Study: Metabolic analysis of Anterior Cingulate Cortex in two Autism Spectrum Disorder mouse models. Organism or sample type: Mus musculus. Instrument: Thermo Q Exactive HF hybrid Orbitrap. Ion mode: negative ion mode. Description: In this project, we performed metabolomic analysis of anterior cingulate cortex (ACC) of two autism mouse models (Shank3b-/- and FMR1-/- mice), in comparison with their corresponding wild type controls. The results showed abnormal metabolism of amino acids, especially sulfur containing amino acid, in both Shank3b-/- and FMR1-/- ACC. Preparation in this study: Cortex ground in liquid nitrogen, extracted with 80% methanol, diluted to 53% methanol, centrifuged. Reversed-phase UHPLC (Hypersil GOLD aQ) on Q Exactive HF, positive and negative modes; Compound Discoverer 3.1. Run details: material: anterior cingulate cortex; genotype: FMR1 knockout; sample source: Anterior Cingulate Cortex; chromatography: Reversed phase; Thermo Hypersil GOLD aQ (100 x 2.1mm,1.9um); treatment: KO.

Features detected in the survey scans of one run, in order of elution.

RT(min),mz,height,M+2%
4.65,236.043,1.8e5,-
4.66,235.038,1.3e5,-
4.67,164.035,1.9e5,-
4.69,116.951,2.6e5,-
4.69,217.854,5.0e5,-
4.69,190.055,2.5e5,-
4.70,116.906,2.7e5,-
4.70,164.064,1.2e5,-
4.70,116.923,2.9e5,-
4.70,164.033,2.3e5,-
4.71,316.891,2.9e5,-
4.71,237.978,1.6e5,-
4.71,240.909,3.0e5,-
4.72,280.013,2.8e5,-
4.72,281.011,2.6e5,-
4.73,118.925,7.9e5,-
4.73,147.046,6.6e5,-
4.73,239.913,3.3e5,-
4.73,342.030,2.7e5,-
4.73,218.853,1.4e5,-
4.74,235.913,1.7e5,-
4.75,246.075,2.5e5,-
4.75,236.040,2.3e5,-
4.75,446.091,1.5e5,-
4.76,237.917,3.9e5,-
4.76,340.034,8.5e5,-
4.76,327.016,2.2e5,-
4.76,116.951,2.3e5,-
4.77,164.065,1.2e5,-
4.78,118.927,4.8e5,-
4.78,116.907,2.4e5,-
4.78,236.043,1.8e5,-
4.78,164.064,1.5e5,-
4.79,236.036,1.8e5,-
4.79,162.931,6.3e5,-
4.79,116.951,2.6e5,-
4.79,164.109,2.0e5,-
4.80,235.042,1.5e5,-
4.81,116.934,1.2e5,-
4.82,235.038,1.2e5,-
4.83,116.933,2.0e5,-
4.90,236.042,2.2e5,-
4.90,235.044,1.4e5,-
4.91,235.040,1.6e5,-
4.92,121.030,6.9e5,-
4.96,116.953,1.5e5,-
4.96,116.951,2.1e5,-
4.98,236.036,1.9e5,-
4.99,235.907,2.4e5,-
4.99,234.909,1.4e5,-
5.00,116.906,2.0e5,-
5.01,235.910,2.5e5,-
5.01,255.228,1.7e5,-
5.01,235.044,1.3e5,-
5.02,236.042,2.0e5,-
5.02,116.923,2.6e5,-
5.02,116.907,2.0e5,-
5.04,235.905,1.4e5,-
5.04,235.037,1.2e5,-
5.05,116.905,1.9e5,-
5.08,236.039,2.6e5,-
5.08,116.951,2.1e5,-
5.08,234.915,1.3e5,-
5.09,293.115,2.3e5,-
5.10,235.912,2.1e5,-
5.12,234.909,1.5e5,-
5.12,236.043,1.8e5,-
5.13,283.069,3.7e5,-
5.13,236.036,2.0e5,-
5.15,255.228,1.6e5,-
5.16,234.912,1.6e5,-
5.18,235.044,1.3e5,-
5.18,384.119,1.2e5,-
5.20,236.043,2.1e5,-
5.20,116.906,2.2e5,-
5.21,116.952,2.1e5,-
5.22,235.908,2.7e5,-
5.22,383.115,7.5e5,-
5.23,235.912,2.0e5,-
5.23,234.915,1.2e5,-
5.23,101.061,4.7e5,-
5.24,235.906,2.2e5,-
5.24,234.908,1.3e5,-
5.24,382.551,2.1e5,-
5.26,188.987,1.4e5,-
5.27,235.908,2.6e5,-
5.27,116.905,2.0e5,-
5.27,234.911,1.7e5,-
5.28,255.228,1.6e5,-
5.30,116.907,1.8e5,-
5.30,116.933,1.7e5,-
5.33,235.985,2.0e5,-
5.34,236.043,2.2e5,-
5.34,116.953,2.0e5,-
5.34,235.044,1.5e5,-
5.36,255.228,1.6e5,-
5.36,116.933,1.8e5,-
5.36,236.035,1.2e5,-
5.39,237.978,1.8e5,-
5.42,121.030,7.9e5,-
5.42,236.038,2.7e5,-
5.42,116.951,2.0e5,-
5.42,235.040,1.7e5,-
5.43,255.228,1.5e5,-
5.43,234.915,1.3e5,-
5.45,236.042,2.1e5,-
5.45,116.953,1.7e5,-
5.45,235.044,1.3e5,-
5.47,971.312,2.4e5,-
5.47,252.088,1.2e5,-
5.49,235.909,2.5e5,-
5.50,116.952,2.0e5,-
5.50,235.912,1.8e5,-
5.51,235.906,2.2e5,-
5.51,234.908,1.3e5,-
5.54,235.988,2.3e5,-
5.54,234.990,1.4e5,-
5.54,116.953,1.7e5,-
5.56,236.044,1.5e5,-
5.58,255.228,1.5e5,-
5.59,121.030,7.3e5,-
5.62,236.042,2.6e5,-
5.62,241.084,1.6e5,-
5.62,121.030,7.9e5,-
5.62,357.090,2.4e5,-
5.63,115.040,4.3e5,-
5.63,487.190,1.9e5,-
5.63,235.906,2.0e5,-
5.63,234.908,1.2e5,-
5.64,234.911,1.6e5,-
5.64,235.044,1.4e5,-
5.65,236.039,2.6e5,-
5.66,235.909,2.7e5,-
5.66,116.922,4.8e5,-
5.66,116.907,2.0e5,-
5.67,116.952,1.9e5,-
5.68,235.913,1.8e5,-
5.71,283.258,1.4e5,-
5.72,116.953,1.8e5,-
5.72,495.103,1.1e6,-
5.74,236.037,2.4e5,-
5.75,121.030,7.6e5,-
5.76,235.041,1.6e5,-
5.76,402.070,5.7e5,-
5.76,116.951,2.0e5,-
5.76,805.148,1.7e5,-
5.77,236.039,2.7e5,-
5.78,402.571,1.8e5,-
5.78,236.043,1.9e5,-
5.78,116.907,1.7e5,-
5.78,116.953,1.4e5,-
5.78,235.044,1.2e5,-
5.81,235.913,1.8e5,-
5.83,235.905,2.0e5,-
5.83,121.030,7.6e5,-
5.84,235.039,1.5e5,-
5.84,188.093,1.3e5,-
5.85,390.135,3.1e5,-
5.85,116.906,2.0e5,-
5.86,235.905,1.8e5,-
5.87,220.065,2.3e5,-
5.88,235.043,1.5e5,-
5.88,236.041,2.5e5,-
5.88,116.952,1.9e5,-
5.88,332.126,2.4e5,-
5.90,116.933,1.3e5,-
5.93,121.030,7.7e5,-
5.93,236.036,2.4e5,-
5.93,234.909,1.4e5,-
5.93,234.912,1.6e5,-
5.94,235.909,2.7e5,-
5.97,328.046,2.3e5,-
5.97,418.130,1.6e5,-
5.98,116.951,2.0e5,-
5.98,235.042,1.6e5,-
5.98,235.913,1.3e5,-
5.99,363.166,2.2e5,-
6.01,727.340,2.2e5,-
6.01,326.111,1.5e5,-
6.01,134.048,2.9e5,-
6.02,235.908,2.6e5,-
6.02,236.043,2.0e5,-
6.02,234.911,1.6e5,-
6.05,116.932,1.9e5,-
6.06,116.952,2.0e5,-
6.08,178.051,1.6e5,-
6.09,235.912,1.9e5,-
6.09,234.915,1.3e5,-
6.09,235.909,2.5e5,-
6.09,234.911,1.6e5,-
6.11,174.934,3.6e5,-
6.12,232.976,6.1e5,-
6.13,380.043,7.8e5,-
6.14,172.992,3.9e5,-
6.14,159.093,1.3e5,-
6.14,321.019,1.2e5,-
6.14,142.067,6.6e5,-
6.14,319.024,3.1e5,-
6.15,379.045,4.6e5,-
6.15,320.021,2.0e5,-
